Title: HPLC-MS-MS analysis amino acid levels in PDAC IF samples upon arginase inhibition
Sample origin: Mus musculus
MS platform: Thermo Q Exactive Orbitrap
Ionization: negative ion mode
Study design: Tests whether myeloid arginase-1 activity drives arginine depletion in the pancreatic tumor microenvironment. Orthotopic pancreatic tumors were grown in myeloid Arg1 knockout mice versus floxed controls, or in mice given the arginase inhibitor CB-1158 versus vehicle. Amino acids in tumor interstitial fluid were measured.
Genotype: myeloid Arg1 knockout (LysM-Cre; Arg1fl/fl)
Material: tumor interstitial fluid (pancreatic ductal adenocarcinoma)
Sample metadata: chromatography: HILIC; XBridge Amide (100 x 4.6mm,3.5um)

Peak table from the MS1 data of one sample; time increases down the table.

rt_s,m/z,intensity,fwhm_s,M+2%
321,134.9000,4.0e4,25,-
321,124.0516,2.5e4,22,-
321,134.8522,2.0e4,19,-
321,228.2049,2.0e4,15,-
321,339.3271,1.8e4,15,-
321,60.0045,1.8e4,21,-
323,158.9119,3.4e5,47,-
323,137.8919,2.1e5,35,-
323,295.2279,1.1e5,21,-
323,138.8901,5.7e4,21,-
323,263.0156,3.8e4,29,-
323,156.9446,3.0e4,37,-
323,219.9774,1.8e4,6,-
323,283.2479,1.5e4,10,-
324,160.9114,3.1e5,53,-
324,109.0043,4.6e4,54,-
326,159.9653,1.7e5,59,-
326,114.9363,1.0e5,26,-
326,89.0281,3.0e4,22,-
327,135.9209,5.7e5,15,-
327,137.9179,1.7e5,21,-
327,160.9354,1.2e5,27,-
327,106.0410,9.0e4,28,-
327,398.0316,5.2e4,22,-
327,136.8988,4.0e4,35,-
327,209.8534,3.4e4,10,-
327,112.9993,3.0e4,34,-
327,182.9887,2.2e4,22,-
327,213.1859,2.0e4,10,-
327,142.0872,1.7e4,10,-
328,119.9470,6.9e5,13,-
328,118.9695,3.8e5,9,-
328,219.0146,2.6e5,25,-
328,121.9441,2.3e5,15,-
328,223.0199,1.7e5,7,-
328,112.8959,1.2e5,7,-
328,383.0024,9.5e4,12,-
328,124.0016,7.9e4,10,-
328,96.9220,6.5e4,6,-
328,158.8709,3.8e4,29,-
328,100.0039,3.6e4,22,-
328,285.7831,2.9e4,12,-
330,99.0087,7.0e5,12,-
330,111.0088,6.0e5,16,-
330,73.0296,5.2e5,195,-
330,94.9251,4.8e5,7,-
330,347.0259,3.8e5,9,-
330,134.9435,3.4e5,9,-
330,269.2120,3.4e5,12,-
330,98.0246,3.4e5,16,-
330,91.0302,3.3e5,75,-
330,130.9573,2.9e5,7,-
330,117.9287,2.4e5,9,-
330,85.0047,1.9e5,89,-
330,289.0564,1.6e5,29,-
330,173.0045,1.4e5,6,-
330,391.9777,1.1e5,7,-
330,254.9680,1.1e5,7,-
330,194.9060,1.1e5,6,-
330,238.9938,1.1e5,9,-
330,184.8317,1.1e5,6,-
330,182.8346,9.1e4,6,-
330,263.0407,9.0e4,7,-
330,156.0014,9.0e4,18,-
330,92.0255,8.1e4,86,-
330,187.0400,7.0e4,18,-
330,94.9806,6.0e4,15,-
330,230.9233,5.8e4,7,-
330,94.0298,5.7e4,18,-
330,118.9269,5.6e4,6,-
330,156.9840,5.5e4,4,-
330,210.9314,5.4e4,6,-
330,116.0254,4.8e4,131,-
330,191.1077,4.7e4,29,-
330,336.9713,4.4e4,7,-
330,214.9496,4.3e4,6,-
330,352.9453,4.3e4,6,-
330,142.0410,4.2e4,96,-
330,312.9266,3.4e4,7,-
330,384.9994,3.3e4,13,-
330,328.9006,3.2e4,7,-
330,156.9375,2.3e4,72,-
330,194.9556,2.2e4,9,-
331,69.0094,5.8e5,92,-
331,415.1979,4.0e5,6,-
331,85.0298,3.8e5,16,-
331,271.2277,2.5e5,12,-
331,151.0401,2.1e5,6,-
331,115.0037,2.1e5,22,-
331,216.0149,2.0e5,9,-
331,135.9451,1.9e5,6,-
331,301.0515,1.2e5,9,-
331,125.9002,1.1e5,23,-
331,114.9341,9.8e4,7,-
331,83.0141,9.4e4,12,-
331,311.1689,7.9e4,17,-
331,325.1844,7.8e4,13,-
331,299.2592,7.6e4,9,-
331,163.1129,7.1e4,7,-
331,293.1758,7.1e4,12,-
